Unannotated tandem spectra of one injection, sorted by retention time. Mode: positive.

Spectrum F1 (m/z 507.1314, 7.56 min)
110.0796 7
127.0393 7
155.0857 7
160.0565 7
168.0693 7
200.0490 14
202.0655 14
231.0332 14
234.0397 38
251.1131 7
281.1461 14
288.0661 21
306.1089 14
378.0830 100

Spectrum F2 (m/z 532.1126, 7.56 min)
85.0328 20
159.0305 100
168.0693 20
177.0454 40
187.0230 40
194.0641 20
201.0420 20
202.0635 40
257.0196 20
277.2133 20
303.0360 80
355.2114 20
473.1771 40
507.3138 100

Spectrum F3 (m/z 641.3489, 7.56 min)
183.0756 20
257.1210 20
275.1255 20
284.0471 20
299.0981 20
302.0387 40
304.0422 40
407.1648 40
466.1118 40
532.2278 40
570.0858 40
609.2617 40
624.1277 40
641.3454 100

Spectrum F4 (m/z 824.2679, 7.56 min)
86.1000 20
187.0653 20
218.0651 40
235.0857 20
262.1022 20
287.0676 20
320.0673 20
343.1094 40
379.1111 20
380.1269 40
637.3090 40
641.3312 60
806.3521 40
824.2596 100

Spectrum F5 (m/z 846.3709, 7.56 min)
232.1174 33
319.1804 16
492.2037 16
527.1404 16
529.1039 16
552.2567 16
619.2924 16
645.2018 16
666.1542 16
806.3002 16
823.8563 16
824.3888 66
828.2587 33
846.3656 100

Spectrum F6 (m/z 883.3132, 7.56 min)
204.0901 7
408.1266 7
518.1772 7
536.1935 7
577.2380 7
655.2062 7
657.2401 7
679.2789 7
696.2681 13
732.8184 13
803.2704 13
846.3901 20
865.3420 13
883.3090 100

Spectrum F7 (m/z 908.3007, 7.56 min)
346.1407 50
538.1868 100
722.1641 43
732.7614 50
803.2864 50
824.3484 50
824.6954 50
828.2303 50
846.3697 50
883.3256 100
883.4468 100
883.5637 50
890.3016 50
899.3731 50

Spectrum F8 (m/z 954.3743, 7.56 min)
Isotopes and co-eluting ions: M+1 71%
294.1416 50
346.1067 50
367.1273 100
458.2360 50
824.6430 50
873.2598 50
883.4008 50
892.3364 50
899.7398 50
908.1390 50
908.3000 100
908.4144 100
908.7108 50
936.3080 100

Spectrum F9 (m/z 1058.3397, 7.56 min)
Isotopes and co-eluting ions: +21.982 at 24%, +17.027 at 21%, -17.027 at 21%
129.1019 16
204.0921 16
350.1471 16
429.1778 16
526.1730 32
526.2922 16
688.2264 79
811.4079 16
825.3615 16
883.1127 16
936.3424 16
954.3768 79
1040.3193 48
1058.3547 100

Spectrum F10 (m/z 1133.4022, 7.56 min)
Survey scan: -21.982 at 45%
688.2191 50
824.1830 25
824.6591 25
907.3727 21
908.1729 21
978.2976 25
980.6682 25
1036.4160 25
1040.3330 50
1041.4347 25
1053.4139 100
1058.3638 50
1058.4690 50
1133.3986 50

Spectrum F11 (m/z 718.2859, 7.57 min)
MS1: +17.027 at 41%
122.0618 20
170.0738 20
188.0892 20
204.0881 40
272.0689 20
337.2054 20
343.1172 20
355.0658 40
357.0732 40
382.0940 20
413.0984 20
417.0379 20
472.1689 40
612.2068 100

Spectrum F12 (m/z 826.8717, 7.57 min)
160.0974 67
188.0950 67
216.0879 33
218.0963 67
232.1196 33
234.1128 67
244.1146 33
260.1154 33
271.1148 33
303.1559 67
304.1575 67
305.1288 100
718.3551 67
824.3727 100

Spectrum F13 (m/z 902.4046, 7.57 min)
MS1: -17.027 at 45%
188.0873 33
204.0800 33
262.1295 33
355.1214 67
373.1508 33
392.1525 33
413.1784 33
438.1589 33
529.2333 33
572.2924 33
669.2772 33
677.2551 33
756.2924 100
826.8277 67

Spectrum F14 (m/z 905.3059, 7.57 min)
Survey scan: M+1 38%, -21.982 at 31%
188.0873 25
244.1278 50
540.2133 25
739.1967 22
745.2264 22
755.2918 22
758.2182 22
765.2070 22
777.3286 22
825.3212 25
887.2435 25
902.3975 100
902.7310 25
902.9759 50

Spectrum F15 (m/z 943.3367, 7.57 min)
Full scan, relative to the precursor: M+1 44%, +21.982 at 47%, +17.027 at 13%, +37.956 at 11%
128.0709 5
170.0847 14
188.0950 100
188.7701 5
272.1153 36
298.1293 10
319.1504 10
508.1562 61
526.1827 14
636.1921 14
654.2427 10
779.2534 10
905.2999 19
925.3027 10

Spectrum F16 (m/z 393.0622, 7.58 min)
71.0629 12
72.0853 25
84.0418 12
129.0317 12
130.0938 12
151.9864 25
167.0816 49
187.1057 12
199.0228 25
217.0372 37
241.0286 12
249.1596 62
375.0454 100
393.0603 62

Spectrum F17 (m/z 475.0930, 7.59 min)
81.0454 25
136.0606 100
137.0591 25
138.0265 25
161.0608 25
209.0870 25
210.1552 25
227.1770 50
244.2068 50
249.1662 75
371.2613 50
411.2441 50
413.2385 50
416.2090 75

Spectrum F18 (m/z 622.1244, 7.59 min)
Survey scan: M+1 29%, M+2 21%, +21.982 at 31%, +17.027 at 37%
173.0501 7
192.0803 10
255.0522 7
266.0392 7
284.0377 20
378.2034 7
475.3194 100

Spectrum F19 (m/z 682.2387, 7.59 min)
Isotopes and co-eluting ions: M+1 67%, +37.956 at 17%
75.0490 25
111.0460 50
141.0175 50
147.0686 75
159.0324 50
163.0608 50
180.0875 50
269.0710 50
287.0677 75
302.0486 50
305.0846 100
323.0914 50
479.1906 50
639.2903 75

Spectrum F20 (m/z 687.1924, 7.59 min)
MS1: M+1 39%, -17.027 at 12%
147.0686 5
185.0890 5
287.0820 5
297.0893 5
305.0699 5
310.1643 5
341.0147 10
343.0132 10
349.0988 16
357.0679 5
431.0840 10
432.0824 10
525.2227 10
687.1874 100

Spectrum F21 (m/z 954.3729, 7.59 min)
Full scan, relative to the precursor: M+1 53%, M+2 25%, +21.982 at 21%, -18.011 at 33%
349.1067 31
431.0753 15
525.1453 15
669.2446 15
679.2132 15
686.8854 15
687.1874 90
687.3163 31
688.2746 15
808.3049 15
816.3030 15
857.3167 15
874.2861 15
936.3557 100

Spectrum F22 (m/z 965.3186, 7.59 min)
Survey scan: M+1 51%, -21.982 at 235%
301.1554 13
699.2973 13
825.2850 13
846.7748 11
848.6323 11
849.3202 11
851.2379 11
852.3370 11
854.2417 11
936.2911 13
947.2015 13
954.3771 100
954.4857 13
954.7766 13

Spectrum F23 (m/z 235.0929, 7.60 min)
45.0399 50
55.0541 50
56.0523 50
70.0689 100
82.0631 50
83.0552 50
84.0868 50
86.0999 100
98.9832 100
101.0632 100
111.0503 100
112.0477 100
156.0742 100
174.0866 100

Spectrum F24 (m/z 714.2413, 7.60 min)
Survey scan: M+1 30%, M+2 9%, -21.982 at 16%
70.0689 1
168.0655 1
180.1062 1
186.0785 1
202.0673 1
308.1848 1
309.1748 1
351.1889 1
353.2143 2
366.1206 1
388.1329 2
408.1603 1
712.0445 2
714.2323 100

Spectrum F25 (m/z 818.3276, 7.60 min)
188.0929 6
204.0959 6
271.1076 6
289.1353 13
290.1422 6
435.1955 6
436.1781 6
438.1702 6
455.2444 13
503.1187 6
680.3188 13
714.0220 13
714.2285 100
714.3713 13

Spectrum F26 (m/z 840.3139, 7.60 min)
204.0818 33
390.1122 33
629.2668 33
680.2492 33
714.0295 67
714.3938 33
725.2936 33
766.2444 33
817.8445 33
818.2022 67
818.3992 100
822.1865 33
822.3356 33
823.2344 33

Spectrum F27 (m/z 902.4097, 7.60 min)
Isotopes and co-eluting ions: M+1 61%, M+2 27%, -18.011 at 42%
140.0661 17
173.0794 20
188.0929 17
204.0879 20
353.1483 20
714.3788 40
756.2877 20
818.3670 20
839.9992 20
840.1010 20
840.2844 100
840.4595 20
840.7977 60
884.3191 40

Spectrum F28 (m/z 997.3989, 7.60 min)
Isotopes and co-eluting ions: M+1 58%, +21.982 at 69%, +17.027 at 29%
472.1837 50
714.0258 25
714.3525 25
756.2955 25
840.0481 50
840.2803 25
840.6999 25
867.3391 50
902.2319 50
902.3965 100
902.8102 25
908.4855 25
979.3123 25
980.5000 25

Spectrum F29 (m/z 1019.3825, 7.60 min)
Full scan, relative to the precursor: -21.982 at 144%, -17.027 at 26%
100.1161 43
144.1012 21
494.2068 11
588.1806 11
803.3374 11
857.3279 11
867.3391 11
902.7469 11
960.2979 11
966.7056 11
996.9728 11
997.3855 43
997.7495 11
1019.3759 100

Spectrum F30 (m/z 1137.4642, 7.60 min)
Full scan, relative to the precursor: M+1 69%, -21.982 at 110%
204.0778 25
714.3562 25
840.7162 25
902.4302 25
902.9116 22
975.3629 25
997.1370 25
1005.5414 25
1014.1109 25
1019.0977 25
1019.3445 100
1019.5150 25
1019.9054 25
1027.0625 25

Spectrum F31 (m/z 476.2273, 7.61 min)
86.1012 25
89.0641 50
97.0287 50
127.0392 50
128.0406 25
136.0573 25
140.0679 25
184.0770 50
202.0694 100
203.1035 50
205.0346 50
316.1497 75
334.1646 50
458.1577 75

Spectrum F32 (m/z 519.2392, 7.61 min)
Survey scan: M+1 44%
113.0586 50
128.0454 50
160.1080 50
187.0768 50
188.0988 50
211.1585 50
226.1191 100
228.1225 50
231.1250 50
244.0837 50
259.0941 100
308.0937 50
468.3382 100
486.3660 100

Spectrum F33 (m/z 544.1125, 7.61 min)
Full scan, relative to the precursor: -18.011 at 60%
70.0689 50
85.0314 100
97.0287 100
113.0227 100
130.0568 50
141.0241 50
143.0304 50
147.1196 100
159.0340 100
175.0187 100
182.9957 50
192.0529 50
499.2966 100
519.2268 100

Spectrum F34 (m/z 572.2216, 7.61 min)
84.0417 29
126.0591 15
130.0969 15
169.0965 15
184.0751 100
200.0509 29
204.0840 15
220.0242 15
227.1070 15
238.0294 15
289.1044 15
300.1172 15
369.1521 29
544.2379 29

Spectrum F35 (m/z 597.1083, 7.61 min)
81.0340 40
84.0469 20
112.0567 40
130.0889 40
181.0486 20
184.0618 20
192.0802 100
213.1296 20
253.0809 40
453.3457 40
468.0554 40
572.2283 80
579.3871 40
580.4091 40

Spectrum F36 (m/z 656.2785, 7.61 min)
204.0840 100
211.1075 67
259.0828 33
273.1106 33
301.0479 33
321.0887 33
337.1692 33
417.0721 33
527.0951 33
556.2397 33
579.2112 33
597.2402 67
597.3433 33
600.3247 33

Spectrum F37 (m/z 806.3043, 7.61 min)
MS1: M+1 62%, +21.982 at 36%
159.0659 6
160.0956 28
184.0751 22
188.0930 6
319.1502 17
320.1501 6
369.1440 17
410.1190 6
465.1989 6
471.0426 6
572.2148 11
597.2471 6
656.1884 11
806.2960 100

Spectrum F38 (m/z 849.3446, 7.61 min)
184.0732 75
205.0950 25
319.1477 50
369.1440 50
464.1599 75
479.2088 25
481.1703 50
482.1634 50
499.1679 25
500.1888 25
610.2089 75
628.2277 50
806.2720 100
831.3187 50

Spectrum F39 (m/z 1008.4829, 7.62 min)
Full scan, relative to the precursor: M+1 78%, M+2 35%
148.1937 29
483.2069 33
529.0973 33
795.1619 33
849.3196 33
849.7251 33
862.4052 33
870.9190 67
871.3296 100
871.4374 67
871.9146 33
911.3389 67
990.2891 33
990.5235 33

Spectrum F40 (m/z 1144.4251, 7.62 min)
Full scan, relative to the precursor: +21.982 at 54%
289.0949 34
421.1458 34
510.1790 68
706.2744 17
713.2679 51
724.2953 17
849.3524 17
909.2952 17
927.4066 17
930.3189 51
1008.4629 100
1064.4021 34
1109.3380 34
1126.4119 34

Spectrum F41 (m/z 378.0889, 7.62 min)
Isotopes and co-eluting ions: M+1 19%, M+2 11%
45.0399 50
84.0868 50
86.0999 100
123.0823 50
127.0329 100
141.0525 100
168.0893 50
175.1117 100
201.0878 50
202.0634 100
234.0332 100
281.1508 50
309.1750 50
353.2013 100

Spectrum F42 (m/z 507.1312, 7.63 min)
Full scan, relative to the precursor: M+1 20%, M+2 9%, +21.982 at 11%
127.0345 13
168.0765 7
199.0722 5
200.0509 11
202.0634 18
231.0439 18
234.0375 69
288.0612 13
378.0884 100
507.1270 4

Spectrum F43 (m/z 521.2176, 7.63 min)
127.0361 17
141.0525 12
142.0908 12
159.0323 12
168.0729 17
170.0883 12
199.1059 17
202.0714 17
231.0481 23
234.0396 43
288.0612 17
378.0911 100
462.1216 23
507.3168 29

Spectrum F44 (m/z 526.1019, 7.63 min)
89.0601 33
96.0442 67
115.0048 33
133.0888 100
158.0343 33
169.1019 67
176.0483 33
305.0869 33
311.1549 33
320.1074 33
327.1961 100
379.1521 33
383.1466 33
521.2525 67

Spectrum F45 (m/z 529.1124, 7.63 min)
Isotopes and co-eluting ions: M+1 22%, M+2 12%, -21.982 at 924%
149.0194 4
167.0397 8
224.0509 11
253.0228 8
256.0225 11
279.0505 8
283.0271 8
296.0848 22
311.0309 8
328.0558 81
400.0700 31
456.2047 8
511.1126 8
529.1167 100

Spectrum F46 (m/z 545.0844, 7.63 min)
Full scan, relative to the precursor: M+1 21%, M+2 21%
173.0925 8
184.0942 8
202.0634 15
203.0594 8
204.0759 8
213.0926 8
296.0824 15
328.0558 23
344.0209 59
416.0511 15
484.0846 15
527.3048 15
529.1102 30
545.0807 100

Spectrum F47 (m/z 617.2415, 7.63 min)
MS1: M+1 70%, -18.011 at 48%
106.0552 60
204.0880 40
218.0692 20
262.1317 20
268.1104 20
271.1054 20
333.1430 20
350.1418 60
427.2032 20
461.2399 20
484.2207 20
545.0840 40
545.2120 20
617.2376 100

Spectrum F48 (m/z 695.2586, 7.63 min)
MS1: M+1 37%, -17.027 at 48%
116.0713 4
170.0792 4
173.0666 4
178.0659 4
204.0759 4
217.0867 4
244.1167 4
309.1256 4
404.1560 8
545.2054 4
546.1968 4
617.3109 12
653.2435 8
695.2596 100

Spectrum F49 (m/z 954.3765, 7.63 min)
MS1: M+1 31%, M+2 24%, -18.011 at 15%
205.1010 3
305.0893 3
323.0988 3
325.1100 9
449.1546 3
458.2178 3
496.1991 3
503.1380 3
645.3158 3
844.2368 6
844.3919 6
892.3655 6
936.3550 15
954.3722 100

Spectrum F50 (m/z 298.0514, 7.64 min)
70.0653 20
73.0501 20
74.0443 20
82.0657 20
84.0868 60
98.0640 20
114.0994 20
136.9306 60
144.0995 40
171.1180 60
249.9918 40
253.1546 40
266.0228 100
282.0562 100

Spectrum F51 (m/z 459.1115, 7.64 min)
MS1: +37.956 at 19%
84.0430 12
112.0403 12
127.0376 12
130.0536 24
177.0322 61
179.0498 24
202.0633 24
226.1444 24
231.0395 78
234.0331 36
288.0730 24
298.0465 36
427.2176 100
441.3145 24

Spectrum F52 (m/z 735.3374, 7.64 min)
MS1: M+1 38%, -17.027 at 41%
156.0654 50
169.1073 50
211.1074 100
217.0742 50
229.1211 100
237.1542 50
245.1562 100
258.1087 100
259.0917 50
283.0932 50
344.0077 50
380.1102 50
465.1533 50
486.2139 100

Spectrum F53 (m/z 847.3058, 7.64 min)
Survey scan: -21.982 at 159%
116.0682 6
204.0839 6
248.1068 6
478.0987 6
685.7360 6
734.8011 6
735.1821 6
735.3155 12
735.7271 6
735.8758 6
739.3068 6
767.2368 6
788.2224 12
847.2933 100

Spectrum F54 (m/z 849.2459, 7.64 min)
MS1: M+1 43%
184.0731 50
204.0899 100
305.1284 100
325.1124 50
369.1357 50
482.1539 50
529.0550 50
609.2092 50
610.2190 50
628.1887 100
751.2261 50
769.2583 50
847.3015 100
847.4037 100

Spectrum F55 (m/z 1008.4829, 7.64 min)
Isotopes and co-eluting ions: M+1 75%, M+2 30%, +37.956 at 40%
204.0879 6
735.3612 12
751.2145 6
771.3098 6
788.2579 6
840.7082 5
848.3489 6
849.0039 6
849.2332 100
849.3561 12
849.8804 6
911.3087 6
990.2578 6
991.3237 6

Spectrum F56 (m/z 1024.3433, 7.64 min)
834.3112 11
835.2937 9
849.0571 11
849.3725 11
849.4871 11
910.3672 11
944.3655 11
945.3158 11
990.3108 11
1007.2579 11
1008.1055 11
1008.4714 33
1008.9713 22
1024.3308 100

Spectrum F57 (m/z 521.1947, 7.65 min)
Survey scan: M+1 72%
86.0961 7
89.0641 7
133.0613 7
142.0959 7
247.1650 14
328.1018 14
404.0630 14
405.1852 14
431.3058 14
449.0834 21
457.2050 14
462.1249 14
485.1491 14
521.1887 100

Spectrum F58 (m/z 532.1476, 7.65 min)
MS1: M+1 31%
55.0208 6
73.0358 6
131.0331 6
159.0306 6
173.0464 100
211.0239 6
257.0287 6
303.0263 11
487.3182 6
521.2239 6

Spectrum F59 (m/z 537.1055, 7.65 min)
147.0686 50
148.0689 17
159.0288 17
173.0390 33
207.0357 33
222.0844 33
281.0473 95
282.0541 100
341.0147 33
415.0287 33
416.0255 83
504.1064 33
520.1273 33
532.2214 33

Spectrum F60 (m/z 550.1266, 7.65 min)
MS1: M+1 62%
60.0606 33
72.0734 33
141.0125 33
147.0567 67
163.0608 33
177.0417 33
221.0825 100
243.0400 67
281.0543 67
416.0485 67
421.0797 67
504.1064 67
537.0987 67
537.2941 67

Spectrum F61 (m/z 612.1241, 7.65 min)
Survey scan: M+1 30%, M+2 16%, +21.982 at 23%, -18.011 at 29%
177.0324 100
211.0198 22
221.0804 22
231.0461 33
243.0378 33
245.0596 33
275.0067 22
282.0494 22
355.0685 33
356.0675 33
357.0652 63
421.0826 68
475.0958 55
550.1157 33

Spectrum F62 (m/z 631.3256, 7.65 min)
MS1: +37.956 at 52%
70.0689 33
120.0626 33
129.1003 33
138.0479 33
146.0852 33
169.0765 33
177.0380 33
213.0866 33
244.1300 33
282.1155 33
357.0652 67
475.0958 67
612.1826 100
612.3320 67

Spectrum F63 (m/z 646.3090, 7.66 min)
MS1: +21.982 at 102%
70.0678 50
144.0626 43
187.1038 100
188.1066 50
211.1096 50
213.1235 50
355.1771 50
482.1143 50
569.2173 50
614.1660 50
628.1717 50
631.1478 50
631.2891 100
646.3162 100

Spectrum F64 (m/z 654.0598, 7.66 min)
126.0608 33
136.0623 67
154.0410 33
188.0854 33
204.0861 67
272.1130 33
295.1017 67
320.1428 33
371.1422 33
410.0196 33
507.9915 100
604.0114 100
646.1911 67
646.3340 67

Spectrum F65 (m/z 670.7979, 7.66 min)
70.0701 33
100.1148 67
144.1031 100
273.0991 33
294.1320 33
343.1511 33
343.6537 67
355.0632 33
398.1164 33
408.2119 33
464.2117 33
507.9947 100
542.2076 100
556.7538 33

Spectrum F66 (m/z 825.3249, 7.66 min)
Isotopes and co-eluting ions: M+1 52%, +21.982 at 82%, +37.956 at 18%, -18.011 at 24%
138.0496 20
188.0970 20
204.0881 20
342.1263 20
398.1164 40
516.2055 20
542.2010 20
638.2319 20
670.7395 20
670.8450 40
671.2309 20
675.2673 20
695.2378 100
807.3063 20

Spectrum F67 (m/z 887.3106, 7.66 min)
204.0801 13
205.0931 13
245.1014 13
306.1360 13
624.2719 26
675.2344 13
695.2712 26
711.8354 13
736.0786 13
790.2563 13
805.2434 13
812.3010 13
825.3455 39
887.3022 100

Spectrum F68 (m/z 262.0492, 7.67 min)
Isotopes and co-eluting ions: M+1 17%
46.0719 7
84.0857 10
85.0290 7
86.1001 64
97.0828 7
100.0825 7
110.0739 7
111.0536 7
128.0711 7
158.9581 7
160.1207 7
182.0847 10
184.9669 100
202.9817 17

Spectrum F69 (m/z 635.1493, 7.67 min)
70.0678 50
137.0543 50
163.0628 50
188.0760 50
243.1147 50
270.0703 50
285.0525 50
446.0960 50
455.0836 50
473.0738 50
482.0840 50
482.2414 100
496.1405 50
600.2431 100

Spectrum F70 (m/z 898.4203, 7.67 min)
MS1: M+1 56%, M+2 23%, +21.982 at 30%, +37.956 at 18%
188.0972 18
202.1097 18
222.0931 9
231.0912 9
275.1375 9
305.1880 9
407.1795 28
418.1038 9
594.2435 46
863.3024 18
865.2110 28
865.3598 18
881.3191 28
898.4138 100

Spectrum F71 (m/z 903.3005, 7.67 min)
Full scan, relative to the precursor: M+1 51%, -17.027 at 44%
188.0875 67
204.0843 33
230.0990 33
342.1708 33
594.2263 67
660.1805 33
663.2350 33
849.0099 33
885.2826 33
894.3243 33
898.0347 33
898.3969 100
898.6960 33
898.9067 33

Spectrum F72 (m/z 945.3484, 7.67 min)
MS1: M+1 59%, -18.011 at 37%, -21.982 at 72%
213.1238 6
285.0905 6
751.2200 6
849.4440 6
849.7307 6
851.2757 6
859.3061 6
889.8752 6
894.3958 6
898.7128 6
903.2895 56
903.4331 12
928.3285 12
945.3481 100

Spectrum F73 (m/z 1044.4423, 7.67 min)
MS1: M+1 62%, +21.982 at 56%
492.1981 4
695.3053 4
795.2822 4
841.3335 4
849.1163 4
865.6823 4
876.7402 4
898.3801 12
903.4331 8
945.1969 8
945.3265 23
945.4302 12
945.7370 8
1044.4268 100

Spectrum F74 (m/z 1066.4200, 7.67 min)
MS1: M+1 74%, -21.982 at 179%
465.1816 50
696.2690 50
817.2397 50
858.7048 21
898.3927 25
986.3766 25
1022.3955 25
1026.3760 25
1044.2860 25
1044.4268 100
1044.7992 25
1044.9446 25
1048.3679 25
1049.3236 25

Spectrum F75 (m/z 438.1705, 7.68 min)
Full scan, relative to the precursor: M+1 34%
45.0380 17
46.0690 17
70.0701 17
84.0856 34
89.0668 50
114.0949 17
115.0772 17
132.0678 17
133.0839 34
155.0822 17
217.0826 67
239.1473 50
337.2440 34
438.1706 100

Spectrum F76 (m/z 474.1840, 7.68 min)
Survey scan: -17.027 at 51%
60.0911 33
104.1091 100
125.0781 33
128.0486 33
138.0231 33
167.0125 33
184.0751 67
198.1395 33
217.0971 33
226.0621 33
249.1506 33
279.0788 33
369.1467 100
412.2334 67

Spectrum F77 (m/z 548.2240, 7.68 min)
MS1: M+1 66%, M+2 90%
102.0546 33
132.0420 33
148.0638 33
159.0270 33
169.1038 33
179.0461 33
187.1133 67
202.0634 33
206.1025 33
215.1077 33
316.1148 67
474.1802 100
516.2468 67
528.1992 67

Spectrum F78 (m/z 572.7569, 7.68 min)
97.0314 50
114.0559 50
178.1091 100
187.1114 50
201.1237 100
204.0459 50
218.1502 50
316.1473 50
341.1521 50
343.0963 50
372.0197 50
481.0687 50
529.2299 50
548.2778 100

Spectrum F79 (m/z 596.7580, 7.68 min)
100.1147 100
110.0575 50
144.1081 50
160.1027 50
188.0872 50
192.0705 50
355.1187 50
356.1363 50
376.1673 50
490.2041 50
491.1940 50
499.1649 50
537.0366 100
542.2074 100

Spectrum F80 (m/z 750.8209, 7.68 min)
130.0889 86
135.0870 86
144.0845 100
184.0828 100
235.1029 100
407.1675 100
508.1149 100
553.2411 100
556.2597 100
596.7905 100
597.1682 100
597.7144 100
707.3580 100
733.1646 100

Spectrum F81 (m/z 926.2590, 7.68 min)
145.0475 20
163.0643 40
204.0981 20
289.0854 20
305.0820 60
323.0862 40
325.1126 100
342.1235 20
366.1263 20
378.1732 20
485.1458 40
649.2021 40
844.0654 40
844.2818 60

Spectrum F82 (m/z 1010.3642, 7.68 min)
184.0713 50
204.0860 50
391.1623 25
509.1893 25
586.1856 25
649.2308 25
674.2267 25
748.6751 25
844.0858 25
844.3390 25
874.8301 25
908.2491 25
926.2987 100
926.4484 50

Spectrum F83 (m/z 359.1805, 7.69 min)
86.1000 7
89.0628 7
96.0801 7
100.0796 21
114.0920 15
115.0547 7
128.0678 7
196.1370 27
197.1420 15
210.1511 15
251.1399 11
269.1494 18
300.0980 15
359.1821 100

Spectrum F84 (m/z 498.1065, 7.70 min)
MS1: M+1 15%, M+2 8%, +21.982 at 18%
97.0287 9
100.0768 9
113.0273 14
119.0362 9
126.0529 9
128.0360 9
140.0697 9
141.0226 9
146.0479 24
164.0565 24
204.0821 14
359.1928 14
435.3251 34
453.3371 100

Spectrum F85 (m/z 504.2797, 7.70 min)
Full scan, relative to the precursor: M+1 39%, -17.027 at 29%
98.0585 22
101.0223 22
113.0228 22
126.0561 45
145.0493 22
163.0627 22
174.0924 22
195.1130 22
213.1236 84
310.1743 100
316.1250 22
383.1606 22
407.2245 86
453.3371 45

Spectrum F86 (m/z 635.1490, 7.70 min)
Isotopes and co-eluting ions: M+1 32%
113.0273 12
127.0330 6
129.1035 6
141.0226 12
159.0271 6
177.0455 6
242.1339 6
299.0764 6
305.0454 12
343.1538 12
418.1781 6
473.0887 12
516.2408 12
635.1472 100

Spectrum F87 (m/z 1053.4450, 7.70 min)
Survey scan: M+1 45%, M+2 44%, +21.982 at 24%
204.1203 6
250.0410 5
406.1844 6
542.1979 6
643.7288 6
727.9918 6
730.2381 92
730.3900 11
730.9636 6
767.8919 5
802.3074 6
966.3531 6
1035.3899 11
1053.4327 100

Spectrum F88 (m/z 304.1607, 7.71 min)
46.0681 6
96.0842 5
100.0754 6
114.0920 100
125.0012 7
128.0725 7
184.0734 16
214.1444 8
242.1383 5

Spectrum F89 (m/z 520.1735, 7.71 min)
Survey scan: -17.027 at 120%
84.0830 40
129.1083 20
133.0889 20
161.0466 40
184.0715 40
206.0562 20
225.0808 20
341.1082 40
375.0509 40
405.1400 60
479.1446 40
479.3168 40
503.2802 40
520.1786 100

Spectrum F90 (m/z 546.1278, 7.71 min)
127.0314 25
141.0226 50
172.0607 50
177.0455 25
184.0810 25
186.0769 25
202.0616 25
204.0862 100
215.1202 25
217.0848 25
344.0238 50
366.1346 50
483.3031 50
520.2139 50

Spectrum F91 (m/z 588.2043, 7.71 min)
120.0672 33
184.0657 33
187.1134 33
206.0583 33
297.1112 100
399.0816 33
421.2009 29
426.1470 100
434.1238 29
524.2152 33
525.3162 33
546.2006 33
570.2203 33
571.3618 33

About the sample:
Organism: Haliotis discus hannai
Instrument: ABI Sciex 5600 TripleTOF
Study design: Juvenile Pacific abalone were acclimated at 10 °C or 30 °C for 62 days, then exposed to acute 31 °C heat stress. Hepatopancreas metabolomes were compared before and after heat exposure to study metabolic adaptation to heat.
Run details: material: hepatopancreas; method: positive ion mode, HILIC; acclimation: 30 °C for 62 days; treatment: 31 °C acute heat for 3 hours; heat exposure: group H exposure to 31°C for 3hours
Study: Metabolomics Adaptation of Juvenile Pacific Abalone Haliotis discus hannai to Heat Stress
